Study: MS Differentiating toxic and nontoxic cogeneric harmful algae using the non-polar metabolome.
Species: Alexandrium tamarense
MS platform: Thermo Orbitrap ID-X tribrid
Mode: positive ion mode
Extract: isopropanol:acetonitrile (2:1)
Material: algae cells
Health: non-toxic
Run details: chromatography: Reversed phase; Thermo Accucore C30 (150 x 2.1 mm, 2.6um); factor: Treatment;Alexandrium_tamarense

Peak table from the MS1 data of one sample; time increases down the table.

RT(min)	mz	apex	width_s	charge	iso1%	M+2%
2.24	666.458	2.9e5	3	-	-	-
2.25	482.405	2.4e6	3	1	29	-
2.25	805.449	1.1e6	2	-	-	-
2.25	904.592	7.4e5	4	-	-	-
2.25	796.534	6.4e5	2	-	-	-
2.25	487.361	6.1e5	3	1	28	-
2.25	736.499	5.6e5	3	1	39	-
2.26	868.557	2.6e6	3	1	59	-
2.26	816.490	2.0e6	7	1	56	12
2.26	371.101	1.8e6	3	1	23	16
2.26	680.473	1.6e6	3	1	45	8
2.26	582.207	1.6e6	3	1	28	23
2.26	803.434	1.4e6	3	1	64	-
2.26	821.445	1.3e6	4	1	45	-
2.26	798.480	8.0e5	6	1	57	-
2.26	906.570	7.3e5	2	1	61	20
2.26	537.149	5.7e5	3	-	-	-
2.26	599.410	5.6e5	19	-	-	-
2.26	900.611	5.1e5	2	-	-	-
2.26	694.489	4.0e5	3	-	-	-
2.26	816.562	3.2e5	3	-	-	-
2.26	715.261	2.9e5	3	-	-	-
2.27	438.379	2.3e6	3	1	28	-
2.27	802.547	1.4e6	3	1	56	20
2.27	443.334	8.7e5	3	1	27	-
2.27	770.542	6.4e5	4	1	55	-
2.27	723.542	4.8e5	3	2	49	-
2.27	691.467	3.8e5	3	2	54	-
2.27	270.316	3.5e5	4	-	-	-
2.27	466.410	3.2e5	3	-	-	-
2.27	765.457	2.9e5	4	1	55	-
2.28	381.420	1.9e6	3	1	23	-
2.28	377.326	1.0e6	2	1	26	-
2.28	676.500	1.0e6	3	1	38	-
2.28	399.308	6.1e5	4	1	22	-
2.28	848.631	5.6e5	4	1	66	-
2.28	669.454	5.2e5	3	2	73	-
2.28	528.862	3.6e5	6	-	-	-
2.28	421.352	3.3e5	4	-	-	-
2.28	698.482	2.9e5	3	-	-	-
2.28	394.353	1.7e6	3	1	26	-
2.28	804.604	1.2e6	3	1	44	-
2.28	786.536	9.8e5	3	1	52	-
2.28	786.552	7.7e5	4	1	53	-
2.28	647.441	6.9e5	3	2	43	-
2.28	808.518	4.5e5	4	1	56	-
2.28	422.384	3.8e5	4	-	-	-
2.28	568.442	3.5e5	3	-	-	-
2.28	682.489	3.5e5	5	-	-	-
2.28	464.431	2.8e5	2	-	-	-
2.29	760.578	1.4e6	3	1	39	-
2.29	487.795	1.2e6	3	2	48	-
2.29	783.552	1.1e6	4	1	68	21
2.29	350.327	1.0e6	3	1	18	-
2.29	333.300	9.4e5	3	1	32	-
2.29	625.428	8.2e5	3	2	58	-
2.29	289.216	7.5e5	2	1	28	-
2.29	753.064	4.8e5	3	-	-	-
2.29	531.274	4.3e5	4	-	-	-
2.29	378.358	3.9e5	3	-	-	-
2.29	370.332	3.9e5	4	-	-	-
2.29	832.536	3.8e5	4	1	56	-
2.29	284.295	3.7e5	4	-	-	-
2.30	818.505	2.8e6	4	1	52	15
2.30	882.524	2.6e6	6	1	53	-
2.30	800.495	1.7e6	5	1	50	8
2.30	716.552	1.6e6	3	1	44	-
2.30	603.415	6.1e5	3	2	72	-
2.31	672.526	2.0e6	3	1	40	-
2.31	494.803	1.2e6	4	2	52	-
2.31	1008.589	1.2e6	4	1	52	18
2.31	495.802	1.1e6	4	2	62	-
2.31	488.794	9.7e5	4	2	67	-
2.31	581.401	8.8e5	4	2	54	-
2.31	794.518	6.8e5	3	1	46	-
2.31	848.588	6.0e5	3	-	-	-
2.31	559.389	5.9e5	3	2	66	-
2.31	790.547	5.7e5	4	1	63	-
2.31	355.282	5.3e5	3	-	-	-
2.31	784.468	5.1e5	3	1	65	-
2.31	860.588	4.3e5	7	-	-	-
2.31	928.615	3.8e5	4	1	53	-
2.31	990.579	3.3e5	4	1	91	-
2.31	919.612	3.1e5	4	-	-	-
2.31	602.427	3.1e5	5	-	-	-
2.32	807.466	2.9e6	4	1	52	13
2.32	823.461	2.0e6	3	1	51	11
2.32	502.810	1.8e6	3	2	61	-
2.32	501.811	1.7e6	3	2	56	-
2.32	802.510	1.4e6	9	1	49	-
2.32	387.311	6.4e5	3	-	-	-
2.32	805.566	6.3e5	8	-	-	-
2.32	422.348	6.2e5	3	-	-	-
2.32	992.594	6.1e5	10	1	66	-
2.32	506.849	4.6e5	3	2	49	-
2.32	767.473	4.5e5	4	1	46	-
2.32	714.390	3.9e5	3	-	-	-
2.32	450.379	3.3e5	3	-	-	-
2.32	620.392	3.2e5	3	-	-	-
2.32	781.583	3.0e5	3	2	52	-
